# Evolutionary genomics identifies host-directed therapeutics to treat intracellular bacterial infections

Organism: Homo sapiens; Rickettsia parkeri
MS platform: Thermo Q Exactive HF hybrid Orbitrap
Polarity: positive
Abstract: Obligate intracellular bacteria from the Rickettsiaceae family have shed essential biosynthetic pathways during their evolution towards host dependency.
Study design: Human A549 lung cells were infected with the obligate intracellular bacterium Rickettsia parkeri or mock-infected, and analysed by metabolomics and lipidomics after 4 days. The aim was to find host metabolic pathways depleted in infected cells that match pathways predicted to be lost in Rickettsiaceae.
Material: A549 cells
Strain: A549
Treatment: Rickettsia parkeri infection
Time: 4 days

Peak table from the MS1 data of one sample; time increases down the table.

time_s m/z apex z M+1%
571 847.678 1.3e6 - -
571 953.802 1.1e6 - -
572 886.761 1.5e6 1 59
572 896.738 1.4e6 - -
572 781.613 1.1e6 1 58
572 766.581 1.0e6 1 29
572 441.300 9.6e5 1 35
572 591.441 8.7e5 - -
572 895.746 4.8e6 - -
572 1366.975 3.7e6 1 84
572 220.182 3.1e6 2 22
572 1495.037 2.4e6 - -
572 220.433 2.0e6 - -
572 901.647 1.9e6 1 72
572 671.503 1.2e6 1 64
572 713.551 1.1e6 1 63
572 645.488 8.9e5 - -
573 936.781 6.4e6 1 79
573 922.752 6.4e6 1 47
573 220.175 3.1e6 2 22
573 220.426 2.0e6 - -
573 535.379 1.6e6 1 38
573 603.441 1.4e6 1 42
573 907.726 4.1e6 - -
573 467.316 1.3e6 1 49
573 882.206 1.3e6 1 56
573 610.541 1.1e6 - -
573 399.253 1.1e6 1 29
573 509.363 9.9e5 - -
573 984.763 9.7e5 1 87
574 1397.945 3.8e6 1 79
574 664.697 2.0e6 1 57
574 237.112 1.2e6 - -
574 577.425 1.0e6 - -
574 921.742 8.4e6 - -
574 1376.968 3.7e6 1 44
574 1457.021 2.5e6 1 78
575 1002.849 1.5e6 1 65
575 824.767 1.2e6 - -
575 740.676 5.8e6 1 52
575 914.794 1.2e6 - -
575 810.754 9.7e5 1 59
576 1469.022 7.2e6 1 86
576 1375.964 4.4e6 - -
576 888.775 2.2e6 1 58
576 988.833 1.5e6 1 98
576 837.774 4.3e6 1 33
576 804.708 3.3e6 - -
576 1503.098 1.6e6 1 82
576 823.755 1.4e6 - -
576 495.441 1.0e6 - -
576 920.825 1.0e6 - -
576 1038.848 1.0e6 1 90
576 959.781 9.2e5 - -
576 912.805 1.9e6 1 72
576 354.995 1.6e6 - -
576 354.758 1.4e6 2 37
576 355.009 1.1e6 - -
577 850.785 6.2e6 1 57
577 830.723 4.0e6 - -
577 354.744 1.7e6 2 49
577 1523.053 1.3e6 1 83
577 927.820 1.1e6 - -
577 771.647 9.5e5 1 55
577 898.782 9.0e5 - -
577 575.504 8.6e6 1 44
577 836.770 8.0e6 - -
577 805.711 2.0e6 - -
577 808.729 1.6e6 1 47
577 1489.084 1.3e6 1 97
577 493.425 1.2e6 1 44
577 1052.863 9.7e5 1 75
577 732.554 9.0e5 1 47
577 1475.069 8.6e5 - -
578 1419.213 1.1e6 1 94
578 822.748 3.1e6 - -
578 834.744 3.1e6 1 43
578 924.796 9.2e5 - -
579 522.460 1.4e6 - -
579 852.794 1.1e6 - -
579 1064.863 9.9e5 1 73
580 833.736 6.0e6 - -
580 1541.366 9.6e5 1 115
580 301.791 3.5e6 - -
580 603.534 1.4e6 1 44
580 848.768 5.7e6 1 53
580 906.755 4.5e6 - -
580 1496.041 2.0e6 - -
581 601.519 1.9e6 - -
581 1567.381 1.8e6 1 119
581 521.457 4.0e6 - -
581 301.798 1.8e6 - -
581 1594.400 1.5e6 1 75
581 813.638 9.8e5 1 74
581 918.810 8.8e5 - -
582 944.770 1.1e7 - -
582 1427.994 9.2e6 1 86
582 1449.972 5.4e6 1 106
582 907.759 3.0e6 - -
582 859.751 4.7e6 - -
